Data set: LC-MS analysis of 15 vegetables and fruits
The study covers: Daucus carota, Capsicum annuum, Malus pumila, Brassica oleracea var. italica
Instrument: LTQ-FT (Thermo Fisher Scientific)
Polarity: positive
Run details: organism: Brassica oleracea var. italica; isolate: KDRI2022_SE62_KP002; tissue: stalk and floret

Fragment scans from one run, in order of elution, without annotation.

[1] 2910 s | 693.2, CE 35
207.0	39
208.0	19
325.1	51
326.1	39
351.2	24
369.1	100
370.0	90
666.6	11
675.4	20
676.1	12

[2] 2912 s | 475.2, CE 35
138.0	18
195.0	18
393.0	33
402.2	43
426.4	38
447.3	22
456.6	68
457.4	100
465.4	23
466.2	36

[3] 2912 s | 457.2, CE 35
161.0	11
173.0	4
189.0	9
207.0	3
263.1	5
281.2	100
365.2	4
393.1	7
421.0	3
439.2	11

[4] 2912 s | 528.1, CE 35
174.0	22
192.0	92
193.0	34
300.2	14
318.1	100
336.0	75
484.3	28
492.0	18
509.4	14
510.2	29

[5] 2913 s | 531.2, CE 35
174.8	6
207.0	76
351.0	30
369.0	100
423.2	9
441.4	7
500.4	8
503.8	9
513.1	37
521.8	8

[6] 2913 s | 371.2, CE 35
191.0	9
208.9	14
217.2	11
307.1	8
321.2	9
335.2	7
339.1	11
341.0	16
353.1	100
361.8	8

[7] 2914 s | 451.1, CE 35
199.0	31
203.2	31
287.3	39
309.2	35
369.2	44
402.3	31
415.2	56
423.2	28
433.2	100
434.3	26

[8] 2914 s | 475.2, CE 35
265.5	38
393.6	38
400.3	25
430.2	45
431.2	28
456.4	58
457.1	100
458.3	36
461.6	37
466.2	76

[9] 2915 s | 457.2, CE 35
161.1	11
172.9	4
189.0	10
207.1	5
263.0	7
281.0	100
365.2	3
393.2	9
421.1	4
439.2	16

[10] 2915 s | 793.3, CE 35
464.3	5
569.3	4
587.1	35
613.2	27
626.2	19
631.1	13
670.1	4
748.7	7
749.4	58
775.3	100

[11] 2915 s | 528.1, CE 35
173.9	11
192.0	75
193.0	33
300.1	17
318.0	100
336.1	84
474.2	8
484.2	13
510.0	25
518.9	21

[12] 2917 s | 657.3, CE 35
204.1	26
219.1	14
220.1	20
275.2	63
291.1	39
437.3	18
493.4	74
495.3	61
511.3	100
640.5	20

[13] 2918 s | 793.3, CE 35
464.3	3
569.2	3
587.3	28
613.2	21
626.2	14
631.1	10
652.2	2
670.0	2
749.2	56
775.3	100

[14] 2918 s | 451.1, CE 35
177.1	10
221.2	8
310.2	9
335.2	10
352.9	9
377.1	10
407.0	14
433.3	100
434.2	8
442.1	19

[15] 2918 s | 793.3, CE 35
587.2	29
588.3	9
613.2	23
614.3	9
626.2	16
631.2	12
749.2	49
750.3	23
775.3	100
776.3	48

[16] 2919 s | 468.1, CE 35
266.0	4
353.0	4
388.2	100
449.4	3
450.4	3

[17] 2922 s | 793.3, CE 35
464.3	4
569.2	3
587.3	31
613.2	22
626.3	16
631.2	9
652.2	2
670.1	3
749.3	49
775.2	100

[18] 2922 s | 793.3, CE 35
464.3	4
587.2	26
588.3	4
613.3	23
626.2	15
631.2	10
749.3	54
750.4	9
775.3	100
776.3	17

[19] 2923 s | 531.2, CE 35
175.0	8
207.1	70
291.2	3
351.1	36
369.1	100
467.2	2
513.4	3

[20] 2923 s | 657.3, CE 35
204.1	28
220.1	20
275.2	63
291.1	41
437.2	18
493.3	53
495.3	54
511.3	100
639.4	14
640.4	19

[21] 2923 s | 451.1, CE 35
283.2	67
285.3	41
286.2	100
298.3	48
347.2	58
359.2	39
369.5	40
407.3	65
432.1	63
433.2	52

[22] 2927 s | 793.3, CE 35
464.3	4
587.2	29
613.2	19
614.2	3
626.3	16
631.2	11
749.2	48
750.4	7
775.3	100
776.3	13

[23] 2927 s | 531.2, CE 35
175.0	8
207.0	64
225.0	3
351.0	26
369.1	100
470.8	3
512.9	3

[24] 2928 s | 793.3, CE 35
588.2	20
589.3	22
614.2	11
615.3	20
627.2	11
628.3	11
750.3	27
751.3	49
776.5	61
777.3	100

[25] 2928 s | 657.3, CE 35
204.1	26
219.1	12
220.0	16
275.1	61
291.2	36
437.2	13
493.4	57
495.3	52
511.2	100
640.3	23

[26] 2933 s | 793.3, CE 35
588.2	11
589.3	16
614.3	13
615.3	16
627.2	8
628.3	9
750.4	28
751.3	36
776.2	37
777.3	100

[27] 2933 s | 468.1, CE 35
266.0	4
303.2	2
352.7	5
388.1	100
449.3	6
450.3	7

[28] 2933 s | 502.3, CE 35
178.0	6
191.0	25
209.1	9
321.3	6
340.0	28
420.8	6
438.8	57
456.8	100
466.2	8
484.3	18

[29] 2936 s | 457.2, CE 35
133.0	3
134.0	4
191.2	16
192.1	19
208.9	7
210.0	9
403.8	4
422.1	29
439.3	15
440.0	100

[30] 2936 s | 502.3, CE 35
178.0	12
191.1	26
208.9	18
340.2	17
354.9	19
420.9	8
438.9	50
456.5	49
457.1	100
484.2	22

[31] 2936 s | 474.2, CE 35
301.1	18
310.4	17
388.9	15
394.1	16
424.7	23
430.2	29
435.4	29
440.2	18
456.6	100
465.8	13

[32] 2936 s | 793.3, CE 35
588.1	15
589.3	17
614.3	13
615.2	16
628.4	8
633.2	8
750.4	19
751.4	39
776.3	35
777.3	100

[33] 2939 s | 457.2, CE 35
191.0	15
192.1	18
208.9	7
209.9	9
341.1	4
395.9	3
404.1	6
422.1	27
438.7	4
440.0	100

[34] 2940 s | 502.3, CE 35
191.1	14
339.2	5
340.0	8
355.0	12
373.2	17
421.0	8
438.5	8
439.2	41
456.9	100
484.3	10

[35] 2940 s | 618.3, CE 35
274.0	3
275.2	4
308.1	6
373.2	3
453.3	22
471.2	23
489.1	3
502.2	25
582.3	58
600.2	100

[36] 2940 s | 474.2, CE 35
213.3	38
331.2	31
345.2	33
394.5	58
406.9	31
412.4	33
424.6	42
456.2	100
457.2	69
464.8	35

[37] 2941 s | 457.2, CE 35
191.1	12
192.0	11
193.1	9
208.8	7
210.1	3
283.0	4
404.8	4
423.1	22
439.2	3
441.0	100

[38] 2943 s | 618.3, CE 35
274.1	3
275.2	3
308.2	5
368.1	4
453.3	21
471.3	24
489.0	3
502.2	25
582.2	60
600.2	100

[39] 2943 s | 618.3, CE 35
309.1	2
374.1	2
453.4	3
454.4	16
471.2	5
472.3	18
502.2	7
503.2	16
583.2	55
601.1	100

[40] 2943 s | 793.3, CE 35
464.2	4
569.2	8
587.2	35
613.3	25
626.3	17
631.1	11
652.2	3
670.2	2
749.3	52
775.3	100

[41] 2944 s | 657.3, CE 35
204.1	27
275.1	64
291.1	40
493.3	57
494.3	26
495.3	60
496.4	24
511.3	100
512.4	46
640.4	21

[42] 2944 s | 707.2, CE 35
207.0	27
321.1	10
339.0	61
351.1	11
369.1	100
545.2	6
670.4	8
680.8	6
688.3	15
689.4	8

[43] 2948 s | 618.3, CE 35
274.1	3
275.2	3
308.1	5
368.2	4
373.3	3
453.3	22
471.2	19
502.2	24
582.2	54
600.2	100

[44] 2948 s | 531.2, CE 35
175.0	13
207.0	100
225.0	3
351.0	22
369.1	51

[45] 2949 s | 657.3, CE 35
204.0	28
220.0	22
275.3	64
291.1	37
437.3	14
493.4	63
495.3	54
511.3	100
639.4	16
640.4	18

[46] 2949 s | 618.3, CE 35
453.4	6
454.3	14
471.1	5
472.2	16
502.3	7
503.2	16
582.5	4
583.2	51
601.1	100

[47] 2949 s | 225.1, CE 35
207.0	100

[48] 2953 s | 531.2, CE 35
174.9	14
207.0	100
225.0	2
351.0	21
369.1	46

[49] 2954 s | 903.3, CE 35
369.2	100
535.3	63
600.7	53
619.6	36
771.1	68
854.9	51
867.0	36
883.1	55
884.0	52
884.8	69

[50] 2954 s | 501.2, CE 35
145.0	3
176.9	83
321.1	26
325.2	5
339.1	100
372.0	24
483.1	6

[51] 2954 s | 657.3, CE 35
204.0	27
220.1	18
275.2	69
291.2	37
437.3	17
493.4	64
495.3	60
511.3	100
639.4	13
640.4	22

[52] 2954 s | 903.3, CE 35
369.4	68
499.2	66
535.1	82
658.5	63
798.0	75
801.3	65
867.5	100
868.3	74
885.4	69
886.1	77

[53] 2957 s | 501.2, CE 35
144.9	5
177.0	85
321.1	26
339.0	100
372.0	5
483.3	2

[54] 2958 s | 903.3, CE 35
325.2	37
355.2	66
369.0	70
517.1	24
722.3	28
855.2	60
866.8	66
872.6	100
884.4	41
885.2	85

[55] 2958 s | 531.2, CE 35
174.9	14
207.0	100
225.1	3
351.0	22
368.5	4
369.1	42

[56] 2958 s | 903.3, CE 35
351.4	53
517.1	85
580.8	36
741.5	72
757.4	37
767.5	53
856.0	50
868.5	37
886.2	100
888.4	41

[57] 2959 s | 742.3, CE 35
321.1	5
339.1	28
500.9	100
531.0	4
643.4	2
672.1	3
689.6	3
703.4	3
723.6	5
724.5	5

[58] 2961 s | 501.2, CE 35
144.9	5
177.0	90
321.0	26
339.0	100
483.3	2

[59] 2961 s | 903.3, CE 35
369.2	97
535.1	78
596.4	37
741.0	100
745.1	61
845.7	47
855.0	66
866.8	49
884.7	82
885.4	47

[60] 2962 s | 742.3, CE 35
321.1	11
339.0	33
500.9	100
644.4	3
723.3	6

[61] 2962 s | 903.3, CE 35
488.1	58
742.5	50
787.4	55
810.8	52
843.5	58
849.7	60
867.7	100
881.4	76
885.5	53
890.0	41

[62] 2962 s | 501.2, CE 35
176.9	69
178.0	51
321.0	9
322.2	24
339.0	32
340.1	100
457.0	8
483.3	3
484.2	5
489.6	2

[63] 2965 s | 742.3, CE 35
321.0	10
339.0	38
500.9	100
531.2	2
687.2	2
688.4	5
697.5	3
706.9	3
723.5	5
724.3	9

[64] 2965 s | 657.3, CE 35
204.1	23
220.0	19
275.2	57
291.1	39
437.2	16
493.4	53
495.4	57
511.3	100
639.4	20
640.3	20

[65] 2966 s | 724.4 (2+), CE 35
524.4	11
623.5	100
666.2	13
680.0	77
696.3	13
809.3	14
924.4	23
962.5	15
1051.5	10
1108.4	13

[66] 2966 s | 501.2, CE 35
177.0	51
178.0	37
320.9	9
322.1	21
339.0	40
340.1	100
449.2	7
456.7	10
483.3	11
484.3	11

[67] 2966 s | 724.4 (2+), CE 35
524.3	14
623.6	100
666.1	15
680.1	88
696.3	17
752.4	10
809.4	11
924.4	23
925.4	11
1108.4	10

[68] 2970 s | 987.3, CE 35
640.9	55
663.8	56
668.8	52
801.8	44
825.4	52
831.4	50
930.2	46
943.4	100
965.5	95
968.3	61

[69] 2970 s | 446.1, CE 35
136.1	3
266.1	2
313.1	5
330.9	7
366.0	100
428.2	7

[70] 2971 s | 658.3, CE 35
204.1	33
275.1	71
291.1	41
493.3	56
494.3	37
495.3	52
496.3	34
511.3	100
512.3	56
640.3	31

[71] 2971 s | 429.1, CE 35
328.8	11
348.7	27
365.1	12
366.3	17
387.4	11
393.3	12
397.3	10
410.3	51
411.2	100
420.0	20

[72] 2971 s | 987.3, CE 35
657.4	47
783.9	29
828.5	42
859.8	37
881.1	66
919.4	67
933.2	31
951.5	28
968.3	100
969.9	82

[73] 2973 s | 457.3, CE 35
157.0	19
207.0	19
328.1	16
347.4	20
395.2	14
403.3	24
413.3	15
421.1	14
429.2	18
439.2	100

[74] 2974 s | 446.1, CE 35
135.9	6
266.1	3
313.0	5
330.8	10
345.9	2
366.1	100
428.2	6

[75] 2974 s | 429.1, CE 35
228.9	27
307.2	33
383.2	53
393.2	38
397.2	45
410.3	76
411.2	100
414.4	26
419.5	45
420.5	34

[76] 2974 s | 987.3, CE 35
504.6	43
736.9	45
739.4	75
743.4	60
798.3	44
825.9	42
901.8	89
919.0	51
946.8	60
975.6	100

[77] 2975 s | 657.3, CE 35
204.1	34
220.0	28
275.1	60
291.1	50
493.3	61
494.3	31
495.3	54
511.3	100
512.3	54
640.3	30

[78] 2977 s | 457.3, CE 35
310.1	18
328.4	14
331.3	18
363.3	16
367.3	16
385.2	12
413.4	21
421.3	25
439.2	100
442.5	11

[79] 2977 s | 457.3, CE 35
133.1	15
209.8	10
377.9	38
399.3	18
414.9	22
415.9	12
422.3	16
440.1	100
448.8	34
449.7	9

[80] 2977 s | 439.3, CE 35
146.9	7
204.0	27
205.1	12
275.3	13
292.2	13
293.3	11
403.2	21
404.3	17
421.2	100
422.3	13

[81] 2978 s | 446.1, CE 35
135.9	15
313.1	4
330.5	6
331.1	5
366.0	100
368.4	6
372.0	6
410.1	3
427.7	5
428.4	5

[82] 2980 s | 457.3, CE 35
174.0	22
310.0	30
341.1	100
395.3	17
398.1	41
403.3	24
413.2	24
421.2	39
439.1	51
440.5	24

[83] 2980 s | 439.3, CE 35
147.0	4
204.0	18
205.1	5
275.2	10
292.2	9
293.3	5
403.3	18
404.3	16
421.2	100
422.2	8

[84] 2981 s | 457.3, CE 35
275.1	12
293.2	9
301.6	6
342.2	6
404.1	14
409.7	5
422.1	18
440.2	100
448.9	10
449.9	5

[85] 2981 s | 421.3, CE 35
146.9	4
239.2	7
257.2	21
275.1	65
292.1	7
376.3	5
385.4	5
386.3	14
403.2	70
404.2	100

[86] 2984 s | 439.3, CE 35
146.9	5
204.0	25
205.1	4
275.1	14
292.2	9
293.2	7
403.2	21
404.3	16
421.2	100
422.2	7

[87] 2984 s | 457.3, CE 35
195.1	11
275.2	12
293.3	8
311.2	12
376.1	8
399.4	15
422.1	10
440.2	100
441.1	9
449.5	28

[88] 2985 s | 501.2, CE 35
144.9	5
177.0	100
194.9	4
321.0	21
339.0	51
483.4	7

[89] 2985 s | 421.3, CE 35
147.0	6
239.2	6
257.2	19
275.3	57
281.1	6
292.2	6
385.3	6
386.2	8
403.2	62
404.2	100

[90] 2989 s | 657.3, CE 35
204.1	24
220.0	19
275.1	60
291.1	40
437.2	12
493.3	59
495.3	58
511.3	100
639.3	13
640.3	17

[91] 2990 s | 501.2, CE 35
145.0	5
176.9	100
321.1	19
339.0	36

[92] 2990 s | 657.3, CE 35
204.1	35
275.1	81
291.2	55
493.3	67
494.3	57
495.3	63
496.4	38
511.3	100
512.3	85
640.4	33

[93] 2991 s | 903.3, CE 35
325.5	30
409.4	41
446.9	34
740.5	53
741.2	100
828.6	27
859.0	49
860.8	93
884.6	94
885.5	43

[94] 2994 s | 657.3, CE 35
204.1	18
219.2	13
220.0	19
275.2	59
291.1	42
437.2	12
493.4	58
495.3	61
511.3	100
640.4	17

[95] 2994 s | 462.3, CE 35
228.8	15
336.0	15
344.1	15
380.3	10
389.2	18
398.5	18
413.1	11
440.0	14
444.3	100
452.6	15

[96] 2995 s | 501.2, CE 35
145.0	8
176.9	100
321.2	17
339.1	48
372.1	4
436.3	4
437.3	7
457.3	6
473.4	3
483.2	10

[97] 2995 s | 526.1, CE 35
160.0	100
274.2	2
307.3	3
308.2	2
367.1	2
379.1	6
396.8	5
494.6	3
507.7	4
508.4	8

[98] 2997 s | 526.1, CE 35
159.9	100
348.2	2
366.7	2
379.0	5
396.7	5
494.8	3
508.1	3

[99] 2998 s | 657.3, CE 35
204.1	25
219.0	15
220.0	19
275.2	62
291.2	43
493.4	65
495.3	70
511.3	100
639.4	14
640.4	19

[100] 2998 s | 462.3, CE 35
282.2	50
326.3	20
368.2	20
379.7	18
380.5	26
388.3	28
405.2	23
443.0	23
444.1	100
453.2	30
